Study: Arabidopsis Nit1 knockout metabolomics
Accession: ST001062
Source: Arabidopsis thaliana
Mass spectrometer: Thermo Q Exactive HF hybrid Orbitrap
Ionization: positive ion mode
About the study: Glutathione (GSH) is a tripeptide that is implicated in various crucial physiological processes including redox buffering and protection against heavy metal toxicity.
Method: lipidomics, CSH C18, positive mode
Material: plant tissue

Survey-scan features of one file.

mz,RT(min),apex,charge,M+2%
617.6027,6.92,8.5e5,1,-
857.6277,6.93,1.0e6,1,19
682.6357,6.93,7.0e5,-,-
850.6754,6.94,1.4e6,1,68
828.6936,6.94,1.1e6,1,13
656.6197,6.94,6.9e5,1,8
812.6179,6.94,6.4e5,1,-
668.6197,6.94,6.0e5,1,-
395.3676,6.94,4.7e5,-,-
411.7861,6.95,7.9e5,-,-
805.6116,6.95,5.4e5,1,13
141.0006,6.96,4.1e6,-,-
159.0305,6.96,8.7e5,-,-
412.2879,6.97,4.9e5,2,-
901.5486,6.98,1.7e6,1,31
413.2667,6.98,1.4e6,1,-
887.5693,6.98,1.2e6,1,21
643.5280,6.99,5.1e6,1,12
160.0759,6.99,5.8e5,-,-
669.5437,7.01,3.5e6,1,11
664.5883,7.02,4.8e6,1,12
648.5368,7.02,6.7e5,1,-
629.5516,7.02,5.6e5,1,-
826.6333,7.03,4.8e6,1,17
821.6805,7.03,1.5e6,-,-
848.6161,7.03,1.4e6,1,-
955.6308,7.03,6.0e5,1,21
906.7015,7.03,5.7e5,1,-
494.5302,7.04,7.8e5,1,-
163.1330,7.04,1.7e6,-,-
214.1020,7.04,1.3e6,-,-
233.1125,7.04,5.9e5,-,-
206.0895,7.06,1.0e6,-,-
816.7241,7.07,3.6e6,1,21
822.6000,7.07,3.6e6,1,14
868.6812,7.07,1.7e6,1,18
844.5812,7.07,1.2e6,1,12
822.6836,7.07,9.9e5,-,-
887.5695,7.07,9.8e5,1,-
191.0706,7.07,6.4e5,-,-
880.6858,7.07,2.6e6,1,14
858.7044,7.07,1.9e6,-,-
806.5347,7.07,1.5e6,1,21
209.0811,7.07,8.6e5,-,-
1049.7116,7.07,6.2e5,1,-
785.6647,7.10,4.5e6,-,-
392.2881,7.10,2.4e6,-,-
679.6190,7.10,2.1e6,1,13
790.6199,7.10,1.7e6,1,8
750.6272,7.10,1.3e6,1,-
737.6224,7.10,1.3e6,1,12
859.7077,7.10,1.2e6,1,-
1031.7178,7.10,1.2e6,1,37
426.3037,7.10,8.2e5,2,-
1024.7595,7.10,6.1e5,1,-
763.6036,7.10,5.3e5,1,-
767.6343,7.10,5.1e5,-,-
156.1133,7.10,1.1e6,-,-
131.1625,7.12,1.8e6,-,-
786.6685,7.12,1.2e6,1,-
789.6162,7.13,3.2e6,-,-
803.5966,7.13,2.7e6,1,26
749.6224,7.13,2.3e6,-,-
746.6097,7.13,1.5e6,-,-
1026.7631,7.13,5.9e5,-,-
434.8252,7.13,5.5e5,2,-
214.0743,7.14,5.5e5,-,-
680.7040,7.15,6.5e5,1,-
593.5987,7.16,5.2e6,1,9
765.6918,7.16,4.7e6,1,17
805.6844,7.16,4.4e6,1,20
800.7291,7.16,3.3e6,1,18
214.0803,7.16,1.5e6,-,-
697.6294,7.16,9.7e5,1,-
828.7601,7.16,6.3e5,1,26
845.6274,7.18,1.4e6,1,18
1057.7328,7.18,7.3e5,1,23
470.4362,7.20,3.7e6,1,7
214.1020,7.20,1.1e6,-,-
840.6727,7.21,2.5e6,1,16
666.6398,7.21,1.7e6,1,8
425.8017,7.21,1.3e6,1,-
810.6767,7.21,8.3e5,1,-
448.8410,7.21,8.2e5,2,-
159.0112,7.21,8.0e5,-,-
808.5484,7.21,7.8e5,1,-
764.6362,7.21,6.6e5,-,-
705.6207,7.21,6.3e5,-,-
529.4047,7.21,5.0e5,-,-
597.4666,7.21,5.0e5,1,-
765.6170,7.22,3.3e6,1,16
640.6243,7.22,1.8e6,1,-
852.6762,7.22,1.5e6,1,-
652.6253,7.22,7.9e5,1,-
896.6740,7.22,7.6e5,1,-
709.6547,7.22,6.6e5,-,-
1052.7779,7.22,6.5e5,1,-
678.6410,7.22,6.1e5,1,-
690.5083,7.22,5.9e5,1,-
160.0757,7.23,7.4e5,-,-
